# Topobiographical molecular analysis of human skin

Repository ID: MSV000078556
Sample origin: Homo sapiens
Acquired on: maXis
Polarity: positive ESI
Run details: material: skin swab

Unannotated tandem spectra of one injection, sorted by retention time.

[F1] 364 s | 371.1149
m/z  Abund
371.1131  69
369.1111  7
310.0907  6
262.9929  7
212.9819  6
191.0070  10
164.0791  16
163.0738  100
106.0371  17
105.0323  96

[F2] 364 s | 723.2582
m/z  Abund
604.2057  3
550.2748  2
384.1111  3
383.1107  11
382.1140  23
381.1090  100
365.1370  3
289.1770  2

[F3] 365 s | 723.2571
m/z  Abund
687.4004  2
554.2623  2
553.7778  2
535.3135  3
384.1094  4
383.1088  10
382.1109  18
381.1082  100
207.1104  2
184.0749  5

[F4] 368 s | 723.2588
m/z  Abund
384.1068  3
383.1091  11
382.1123  30
381.1080  100
227.1231  2

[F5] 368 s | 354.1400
m/z  Abund
354.1361  100
343.0966  9
303.0667  15
247.1054  10
193.9579  8
163.0724  49
159.0656  9
147.0838  8
107.0508  9
105.0319  35

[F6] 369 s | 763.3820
m/z  Abund
439.0831  9
423.2209  8
422.2370  22
421.2303  100
365.1337  18
321.1444  9
178.9997  12
163.0736  13
146.9814  9
105.0328  10

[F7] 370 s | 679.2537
m/z  Abund
677.4172  3
491.3242  3
367.1426  6
366.1369  16
365.1335  100
338.2077  3
338.1052  9
337.1995  5
337.1042  46
107.0837  3

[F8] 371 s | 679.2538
m/z  Abund
665.3892  4
643.4138  3
433.3136  3
367.1407  6
366.1368  35
365.1347  100
338.1083  10
337.2032  5
337.1037  59
133.1054  3

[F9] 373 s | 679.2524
m/z  Abund
677.3804  4
676.4095  3
552.8007  3
367.1392  4
366.1371  31
365.1354  100
338.1020  7
337.2042  6
337.1035  41
131.0855  2

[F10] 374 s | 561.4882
m/z  Abund
561.4833  100
559.3303  11
523.3513  5
449.3598  6
370.2275  7
261.1493  4
261.1056  14
133.0848  4
109.1017  5
105.0342  5

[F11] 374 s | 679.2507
m/z  Abund
677.4145  8
418.2907  4
368.1449  5
367.1368  4
366.1385  17
365.1339  100
338.1044  17
337.1035  60
171.1391  4
119.0817  4

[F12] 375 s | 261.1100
m/z  Abund
261.1086  100
245.2305  14
226.1488  9
209.1547  9
207.1340  12
207.1108  9
189.1645  10
155.0690  9
149.1331  9
135.1131  9

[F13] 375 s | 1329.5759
m/z  Abund
1329.5720  100
1326.6349  13
1269.5425  38
1211.5294  14
1210.5306  12
1209.5258  19
1149.5165  19
1089.4930  16
587.3423  15
468.3013  13

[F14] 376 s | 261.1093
m/z  Abund
261.1076  100
259.0923  9
257.1340  11
246.2247  9
222.1335  9
200.0943  9
174.1406  9
143.1036  9
133.0893  10
119.0882  9

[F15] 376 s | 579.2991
m/z  Abund
577.3280  9
576.3243  9
541.3472  4
366.1325  5
341.1841  4
303.1433  5
302.1434  27
301.1397  100
267.1543  4
213.1153  4

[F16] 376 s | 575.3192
m/z  Abund
575.3204  34
573.3709  12
365.1351  34
338.1086  15
337.1028  13
301.1382  100
279.1603  28
205.0839  15
149.0207  33
145.1012  8

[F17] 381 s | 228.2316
m/z  Abund
228.2321  100
226.1848  9
189.1099  13
186.1048  15
171.1030  8
167.1418  9
163.9342  9
146.0608  9
110.9697  9
105.0322  9

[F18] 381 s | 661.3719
m/z  Abund
659.4217  7
463.2983  5
451.3091  8
435.3206  6
433.3054  5
366.1360  28
365.1332  100
227.1239  5
184.0714  6
107.0829  5

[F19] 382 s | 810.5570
m/z  Abund
810.5586  100
808.4909  11
807.4710  10
539.2723  9
365.1299  15
247.2043  16
225.8052  10
218.0809  9
184.0830  10
148.0933  10

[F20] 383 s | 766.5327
m/z  Abund
766.5292  100
764.4567  6
763.4368  11
750.5026  9
749.4996  13
711.3777  5
685.3766  5
387.2330  5
379.1490  5
247.2028  10

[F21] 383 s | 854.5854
m/z  Abund
854.5842  100
852.4885  10
851.4802  9
837.5414  12
817.5716  11
786.3813  9
438.2482  10
427.1855  9
287.1894  11
123.0807  9

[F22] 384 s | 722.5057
m/z  Abund
722.5015  100
720.4385  10
719.3908  9
705.4791  14
641.3535  9
380.1528  12
379.1510  53
366.1373  23
365.1320  47
177.0856  11

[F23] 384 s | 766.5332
m/z  Abund
766.5291  100
763.4218  8
749.5179  8
387.2461  10
237.1260  7
219.1450  7
146.1088  8
133.0856  12
121.0621  16
108.0921  7

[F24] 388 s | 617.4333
m/z  Abund
617.4300  100
615.4879  34
615.4080  10
615.3544  21
614.4825  41
383.1569  10
337.1044  14
294.1652  9
177.1108  11
133.0848  12

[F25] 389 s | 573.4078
m/z  Abund
573.4001  100
571.8997  25
571.4562  36
570.4539  38
565.3954  24
564.8920  20
365.1346  24
337.1025  28
227.1309  16
144.0757  16

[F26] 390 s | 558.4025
m/z  Abund
558.4023  100
556.8541  10
556.4318  12
556.3516  10
550.3907  14
549.8864  27
521.3531  11
507.3594  12
420.2286  8
261.1090  20

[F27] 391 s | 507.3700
m/z  Abund
507.3658  100
505.8643  38
499.8558  17
499.3557  28
498.8527  72
417.2481  18
414.7824  17
271.2575  18
221.1361  18
133.0841  17

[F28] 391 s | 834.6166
m/z  Abund
834.6131  100
818.5921  7
607.3248  4
542.6711  5
383.1529  4
247.0522  4
221.1413  5
184.0723  4
178.1115  5
109.0990  5

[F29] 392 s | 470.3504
m/z  Abund
470.3473  90
468.8009  17
468.2942  37
464.3104  46
462.8363  14
462.3375  59
461.8353  100
371.2402  15
362.2164  17
133.0865  28

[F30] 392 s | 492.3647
m/z  Abund
492.3631  100
490.7984  15
489.3588  16
486.8253  34
486.3257  46
484.8573  20
484.3499  48
483.8466  79
475.3289  15
392.7467  30

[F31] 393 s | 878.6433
m/z  Abund
878.6405  100
874.5546  3
862.6166  8
861.6116  6
818.1800  3
472.2722  3
441.2751  3
133.0820  3
131.0923  3
131.0672  4

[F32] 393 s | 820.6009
m/z  Abund
820.5983  100
818.5980  9
817.5901  8
804.5702  4
803.5685  13
257.2524  4
205.0974  4
184.0776  4
177.1135  4
133.0836  8

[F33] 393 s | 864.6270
m/z  Abund
864.6251  100
862.6200  12
861.6169  10
848.6074  11
847.6073  9
485.3273  8
396.2256  8
312.1920  7
265.1659  9
133.0844  7

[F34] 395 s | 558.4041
m/z  Abund
558.4016  100
552.8621  5
552.3624  8
550.8934  7
550.3918  18
549.8890  27
507.3651  6
261.1097  5
163.0747  9
133.0837  7

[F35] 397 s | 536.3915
m/z  Abund
536.3867  100
534.3113  6
530.3530  19
528.8745  10
528.3751  28
527.8777  36
437.2778  7
436.7722  10
177.1106  8
133.0842  8

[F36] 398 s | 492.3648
m/z  Abund
492.3621  100
486.8287  18
486.3272  33
485.3521  9
484.8520  13
484.3494  40
483.8477  74
392.7468  15
177.1120  11
133.0839  16

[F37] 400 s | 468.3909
m/z  Abund
468.3885  17
452.3658  29
451.3614  100
301.2726  8
283.1734  23
265.1621  8
257.2464  13
221.1351  8
177.1110  16
133.0844  24

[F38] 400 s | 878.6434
m/z  Abund
878.6406  100
862.6139  2
861.6104  6
782.5325  2
781.5319  6
763.5175  2
442.2589  2
365.1335  2
221.1304  2
133.0842  2

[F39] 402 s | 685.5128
m/z  Abund
685.5041  100
503.3030  49
353.2176  17
315.2874  30
309.1902  22
271.2631  31
265.1633  23
221.1360  43
177.1103  37
133.0838  44

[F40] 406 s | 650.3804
m/z  Abund
650.3776  100
454.2516  23
453.2505  70
411.2036  12
279.1233  11
239.0934  12
235.0983  11
191.0727  18
147.0459  29
103.0201  14

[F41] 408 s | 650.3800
m/z  Abund
650.3768  100
455.2532  14
454.2530  30
453.2494  94
337.1033  28
235.0965  16
184.0695  18
161.0975  18
147.0461  49
103.0191  22

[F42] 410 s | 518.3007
m/z  Abund
377.1926  10
323.1716  7
322.1734  18
321.1709  100
233.1182  15
177.0901  31
147.0462  13
145.0665  18
105.0325  13
103.0193  7

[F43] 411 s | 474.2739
m/z  Abund
367.1939  4
279.1461  10
278.1474  20
277.1448  100
235.0969  9
190.0950  4
189.0920  29
147.0470  3
145.0667  5
103.0190  9

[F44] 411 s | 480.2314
m/z  Abund
480.2269  24
466.3799  26
465.3780  91
284.1768  7
283.1736  100
239.1466  7
221.1357  6
183.2095  7
177.1105  17
133.0844  18

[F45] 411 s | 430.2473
m/z  Abund
413.3756  28
395.3666  9
323.1665  8
235.1196  9
234.1201  13
233.1198  100
199.1476  9
191.0703  15
133.0845  9
107.0836  9

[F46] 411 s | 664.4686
m/z  Abund
664.4664  100
661.5129  5
661.4146  3
660.5175  5
493.3797  3
439.3255  4
365.1320  5
291.1937  4
219.1713  3
184.0694  5

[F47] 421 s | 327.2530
m/z  Abund
327.2513  89
325.1957  100
307.2595  17
303.2895  12
293.2834  16
279.2657  19
149.1307  13
127.1102  51
121.1014  12
109.0985  12

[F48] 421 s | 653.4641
m/z  Abund
653.4615  100
651.4340  8
365.1355  21
338.1065  23
337.1035  71
311.2939  14
199.1240  8
177.1102  9
133.0849  9
102.0643  7

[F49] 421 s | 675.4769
m/z  Abund
675.4695  33
659.4533  11
658.4539  8
366.1348  12
365.1332  100
337.1035  54
329.1588  6
311.2893  8
177.1151  11
125.0954  8

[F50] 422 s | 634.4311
m/z  Abund
634.4337  87
632.4520  30
632.2460  14
631.9523  75
631.4481  100
631.2418  30
622.9336  14
337.1042  21
311.2924  17
133.0852  19

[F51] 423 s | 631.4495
m/z  Abund
629.3954  4
629.2347  100
508.2008  4
507.1974  10
410.1263  8
409.1225  26
337.1022  5
287.0855  4
262.1115  6
261.1093  29

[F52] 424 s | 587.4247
m/z  Abund
587.4219  100
581.8890  3
581.3852  6
579.9087  4
579.4119  20
578.9113  13
463.2513  3
377.2142  4
133.0847  7
124.0779  6

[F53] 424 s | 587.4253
m/z  Abund
587.4231  100
584.4610  6
581.9001  6
581.3868  8
580.4143  6
579.9108  4
579.4095  7
578.9114  16
177.1122  7
133.0850  9

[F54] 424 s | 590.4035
m/z  Abund
590.4033  77
588.4258  54
587.9234  100
587.4239  80
581.3837  13
579.4131  10
578.9136  15
457.3352  10
133.0865  25
102.0664  11

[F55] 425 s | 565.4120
m/z  Abund
565.4111  100
559.8674  8
559.3716  5
557.8964  5
557.3985  14
556.8981  24
295.6915  4
177.1109  6
133.0851  13
102.0676  5

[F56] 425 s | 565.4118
m/z  Abund
565.4104  100
559.3742  5
557.9017  5
557.3996  13
556.8957  18
365.1332  3
325.1950  4
221.1418  3
177.1098  4
133.0838  7

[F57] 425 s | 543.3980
m/z  Abund
543.3962  100
541.3525  3
537.8616  4
537.3599  11
535.8857  10
535.3835  32
534.8842  37
177.1105  3
134.0879  3
133.0847  8

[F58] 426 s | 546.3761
m/z  Abund
546.3766  95
544.4011  50
543.8981  100
543.3948  61
537.8660  15
537.3597  21
535.8839  19
535.3842  30
534.8847  45
133.0859  23

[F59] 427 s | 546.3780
m/z  Abund
546.3741  100
544.4005  35
543.8968  63
543.3966  57
537.8633  26
537.3597  22
535.8843  18
535.3824  19
534.8832  31
133.0867  16

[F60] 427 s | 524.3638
m/z  Abund
524.3622  100
522.3837  49
521.8849  84
521.3829  83
515.8497  26
515.3455  40
513.8712  24
513.3705  42
512.8711  34
133.0855  21

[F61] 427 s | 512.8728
m/z  Abund
512.8725  100
510.3859  22
505.8556  16
505.3564  16
504.3563  20
414.7617  34
406.2506  19
197.2263  16
177.0901  17
133.0861  33

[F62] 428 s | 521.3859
m/z  Abund
521.3823  100
515.8482  13
515.3464  21
513.8715  15
513.3712  30
512.8699  72
417.2346  5
414.7614  8
285.2752  6
133.0846  10

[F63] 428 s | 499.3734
m/z  Abund
499.3706  100
494.3423  6
493.8345  16
493.3348  31
491.8571  15
491.3570  44
490.8578  65
177.0899  5
133.0854  11
102.0658  6

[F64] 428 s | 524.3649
m/z  Abund
524.3627  100
522.3852  51
521.8852  87
521.3830  84
521.2145  22
515.8507  34
515.3486  47
513.3727  56
512.8710  54
177.1094  19

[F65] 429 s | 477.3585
m/z  Abund
477.3551  90
472.3253  10
471.8217  23
471.3227  42
469.8419  19
469.3449  60
468.8447  100
373.2127  10
370.7315  9
133.0833  9

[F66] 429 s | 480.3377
m/z  Abund
480.3358  67
477.8595  36
477.3582  56
472.3273  18
471.8235  62
471.3235  100
469.8453  23
469.3467  51
468.8453  83
133.0857  21

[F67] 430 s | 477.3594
m/z  Abund
477.3582  76
471.8232  25
471.3206  49
469.8450  21
469.3460  82
468.8441  100
373.2152  9
362.2220  13
221.1362  10
133.0835  15

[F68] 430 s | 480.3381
m/z  Abund
480.3357  100
478.3573  37
477.8610  50
477.3575  50
471.8238  85
471.3237  67
469.8416  38
469.3426  58
468.8424  69
133.0844  34

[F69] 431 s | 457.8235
m/z  Abund
457.8209  97
455.3453  26
450.3094  17
449.8097  74
449.3068  100
447.8312  29
447.3335  72
446.8304  81
351.1981  23
133.0853  17

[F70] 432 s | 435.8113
m/z  Abund
435.8073  100
433.3313  15
428.2953  37
427.7994  46
427.2946  87
425.3191  20
424.8185  41
329.6865  13
329.1871  22
133.0850  14

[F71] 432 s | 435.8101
m/z  Abund
435.8075  43
428.2978  15
427.7980  24
427.2947  100
425.3170  56
424.8178  43
416.3008  11
329.1833  27
210.1178  13
133.0857  18

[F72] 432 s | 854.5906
m/z  Abund
854.5898  100
851.6425  9
850.6341  21
611.3296  5
596.8365  10
513.3582  5
315.1746  6
291.2061  6
167.0956  5
142.0947  6

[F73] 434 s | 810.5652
m/z  Abund
810.5646  100
807.6135  8
807.4571  4
806.6116  14
483.3394  5
465.3227  4
449.3012  5
337.0992  5
263.1015  4
261.1284  4

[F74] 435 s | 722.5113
m/z  Abund
722.5098  100
720.9754  4
719.5672  5
719.4443  4
718.9850  4
718.5621  9
701.5272  5
437.2336  3
381.1071  4
283.2635  10

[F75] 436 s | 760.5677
m/z  Abund
760.5739  100
758.5482  11
756.5742  10
463.3068  11
451.3174  12
366.1416  11
365.1398  13
337.0945  12
289.2112  15
159.1383  10

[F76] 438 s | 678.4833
m/z  Abund
678.4765  29
676.9380  15
379.2509  9
369.2266  6
366.1356  32
365.1340  100
338.1038  9
337.1041  66
335.2537  7
283.2604  7

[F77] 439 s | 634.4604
m/z  Abund
634.4565  100
632.9188  31
632.4173  20
631.4409  24
624.4042  22
621.9306  19
284.2603  31
283.2623  98
177.1104  19
133.0846  20

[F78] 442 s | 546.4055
m/z  Abund
546.4010  100
544.3699  12
526.4235  10
510.3441  9
383.2422  10
357.2141  9
302.6927  9
283.2618  20
147.0861  10
103.0488  9

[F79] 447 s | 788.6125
m/z  Abund
788.6088  100
772.5894  10
479.3630  10
477.3453  9
309.2798  9
231.1914  23
184.0724  12
173.1534  25
123.0807  13
117.0899  16

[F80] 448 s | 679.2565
m/z  Abund
677.4528  6
640.4497  6
458.8031  5
376.2610  5
367.1401  6
366.1376  25
365.1349  100
338.1067  12
337.1032  56
262.1927  5

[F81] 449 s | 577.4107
m/z  Abund
577.4094  59
571.3618  16
569.3990  15
568.8898  17
366.1360  14
365.1361  26
337.1037  38
319.1968  18
309.2784  100
261.1112  20

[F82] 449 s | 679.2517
m/z  Abund
367.1418  4
366.1391  28
365.1339  100
338.1063  9
337.1031  74
303.6864  4
250.1964  4
193.1226  5
147.1151  5
133.0814  4

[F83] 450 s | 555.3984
m/z  Abund
555.3955  100
553.3560  15
549.8663  17
547.3768  13
546.8845  24
521.3876  10
310.2788  37
309.2774  66
301.1627  12
181.1224  9

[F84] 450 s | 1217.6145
m/z  Abund
1217.6089  100
1213.6517  5
999.4896  4
945.4395  5
799.3871  5
745.3378  6
401.2119  4
273.1673  4
255.1581  4
201.1097  4

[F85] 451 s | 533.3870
m/z  Abund
533.3808  75
531.3612  12
527.8531  11
527.3503  25
525.3625  13
524.8689  41
497.3806  13
310.2805  25
309.2781  100
133.0867  12

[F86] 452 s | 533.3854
m/z  Abund
533.3826  100
531.3650  30
528.3495  11
527.8593  10
527.3515  11
525.8736  22
525.3747  19
524.8727  39
310.2846  18
309.2789  70

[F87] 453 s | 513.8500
m/z  Abund
513.8498  63
511.3707  37
505.3387  40
503.3607  21
502.8538  28
481.3480  16
310.2791  18
309.2765  100
177.0875  17
125.0961  13

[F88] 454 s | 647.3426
m/z  Abund
647.3390  100
528.3927  6
527.3912  15
512.2508  6
337.1033  36
265.0988  11
199.1142  7
174.0673  7
136.0762  6
105.0322  8

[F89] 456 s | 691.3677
m/z  Abund
691.3655  100
689.4839  13
683.9465  7
680.9637  7
572.4145  11
571.4163  48
395.2703  8
365.1333  9
337.1106  8
177.1100  10

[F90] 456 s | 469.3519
m/z  Abund
469.3492  100
467.3360  13
451.3517  15
437.3400  11
309.2739  13
307.2571  15
195.1004  12
189.1236  12
171.0976  11
123.0786  16

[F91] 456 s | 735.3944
m/z  Abund
735.3942  100
634.4529  18
617.4490  7
616.4436  19
615.4444  23
365.1369  22
295.2370  6
258.1649  7
177.1067  8
142.9373  7

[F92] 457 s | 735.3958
m/z  Abund
735.3919  100
733.4762  18
634.4633  17
616.4460  24
615.4420  38
395.2804  12
379.3132  12
365.1351  27
283.1188  13
227.1246  12

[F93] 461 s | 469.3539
m/z  Abund
469.3469  49
467.4917  42
453.4707  52
379.2313  48
213.1777  86
177.1458  65
175.1503  42
157.1333  100
111.1146  37
105.0634  43

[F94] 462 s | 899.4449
m/z  Abund
777.6507  14
578.4866  14
577.4819  32
378.3192  7
377.3144  49
178.1495  9
177.1457  100
123.0808  7
111.0780  6
105.0655  20

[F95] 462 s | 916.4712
m/z  Abund
790.2438  15
777.6437  10
578.4849  12
577.4816  26
378.3176  10
377.3123  41
178.1507  11
177.1458  100
111.0791  16
105.0653  31

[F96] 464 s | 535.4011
m/z  Abund
535.3996  100
532.3736  9
527.8864  13
527.3881  17
526.8827  35
519.8786  9
414.7650  13
332.1701  9
221.1353  10
133.0833  9

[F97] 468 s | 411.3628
m/z  Abund
411.3607  100
396.4176  6
251.0443  6
195.1230  6
177.0897  13
157.1033  6
147.1135  8
142.0738  10
130.0767  6
95.0831  6

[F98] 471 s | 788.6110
m/z  Abund
788.6091  100
772.5754  5
771.5816  8
366.1440  5
365.1334  4
353.2125  7
309.1906  5
221.1389  4
184.0743  5
133.0849  4

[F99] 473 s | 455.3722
m/z  Abund
455.3714  100
453.3627  9
361.3246  9
273.0322  6
239.2328  10
199.1275  7
173.1510  14
125.0970  8
115.1117  7
107.0816  6

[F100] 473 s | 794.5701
m/z  Abund
794.5684  100
792.5891  20
792.5399  19
791.5217  21
450.3315  30
449.3223  58
365.1347  22
337.0953  22
325.1671  20
227.1291  26

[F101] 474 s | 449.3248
m/z  Abund
449.3221  100
447.3347  7
428.7279  6
413.2154  5
365.1317  7
193.1199  5
155.1093  4
129.0494  4
115.1065  5
105.0709  5

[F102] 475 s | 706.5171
m/z  Abund
706.5139  82
704.5691  3
704.4654  3
703.5613  4
702.5664  9
366.1378  16
365.1331  100
227.1252  3
199.1326  4
139.0141  3

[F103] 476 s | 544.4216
m/z  Abund
511.3881  16
510.3904  40
509.3814  100
339.2881  35
245.1383  46
243.1233  14
228.1298  17
227.1264  80
125.0965  13
109.1032  12

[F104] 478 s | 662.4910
m/z  Abund
662.4948  100
659.5198  35
642.5041  16
624.4673  19
471.2661  15
455.4069  15
365.1291  24
278.2176  14
227.1995  19
125.0983  14

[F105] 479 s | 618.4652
m/z  Abund
618.4612  100
616.4210  8
598.4429  6
583.4246  5
403.0577  6
377.2102  6
300.1421  6
163.1104  5
151.1086  5
123.0476  5

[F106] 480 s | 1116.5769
m/z  Abund
1116.5729  100
1000.5012  17
745.3381  37
577.3020  17
377.1933  28
255.1559  24
178.0920  15
177.0891  70
123.0486  16
105.0322  21

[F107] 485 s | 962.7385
m/z  Abund
962.7354  100
959.6239  6
947.7093  3
945.7144  3
642.4131  3
537.2980  3
231.1970  4
173.1514  13
153.0627  3
145.1012  3

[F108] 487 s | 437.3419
m/z  Abund
437.3399  100
435.3058  4
239.1479  4
189.1267  7
183.1145  4
179.0840  4
173.0948  4
171.1122  4
121.0970  4
95.0835  5

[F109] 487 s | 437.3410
m/z  Abund
437.3386  100
419.3308  5
389.2758  5
213.1203  4
187.1492  9
173.1299  6
145.0965  5
123.1146  5
107.0837  4
105.0668  5

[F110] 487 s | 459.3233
m/z  Abund
459.3204  100
456.3533  11
428.7567  9
427.3553  12
418.2582  9
249.2288  9
212.1644  10
185.0797  8
161.1006  9
125.0583  13

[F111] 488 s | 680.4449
m/z  Abund
680.4404  90
677.4591  10
677.3405  7
642.4522  9
477.3495  8
366.1351  27
365.1339  100
339.1150  8
338.1137  8
337.1043  35

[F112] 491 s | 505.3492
m/z  Abund
505.3467  100
495.2367  6
467.3594  6
435.3481  5
401.3553  6
365.1489  7
313.2644  8
205.1630  6
185.1176  5
107.0508  6

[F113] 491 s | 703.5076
m/z  Abund
703.5022  71
701.6257  8
701.4969  13
700.6281  13
700.4849  8
695.0091  8
366.1363  14
365.1332  100
227.1269  8
125.0961  7

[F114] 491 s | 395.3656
m/z  Abund
395.3624  100
377.3185  20
311.2794  14
177.0883  16
145.0977  23
143.0860  17
133.0975  14
131.0847  12
119.0819  12
117.0709  16

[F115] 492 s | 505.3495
m/z  Abund
505.3482  100
503.3709  10
489.4094  11
467.3529  10
455.3899  10
309.2734  15
265.1304  10
233.1203  10
209.1174  11
199.1275  19

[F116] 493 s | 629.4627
m/z  Abund
612.4556  25
611.4537  78
483.3639  23
441.3528  23
373.2188  100
356.2135  28
355.2110  69
313.2728  21
227.1284  35
213.1106  23

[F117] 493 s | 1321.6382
m/z  Abund
1321.6329  100
800.4233  7
594.8078  8
391.9080  9
379.1511  6
378.1991  11
207.1170  8
201.1081  7
181.0983  7
111.0388  7

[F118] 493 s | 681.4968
m/z  Abund
681.4883  11
679.4709  12
678.3295  12
604.4492  16
603.4462  65
598.4890  30
366.1380  31
365.1335  100
338.1077  13
337.1025  61
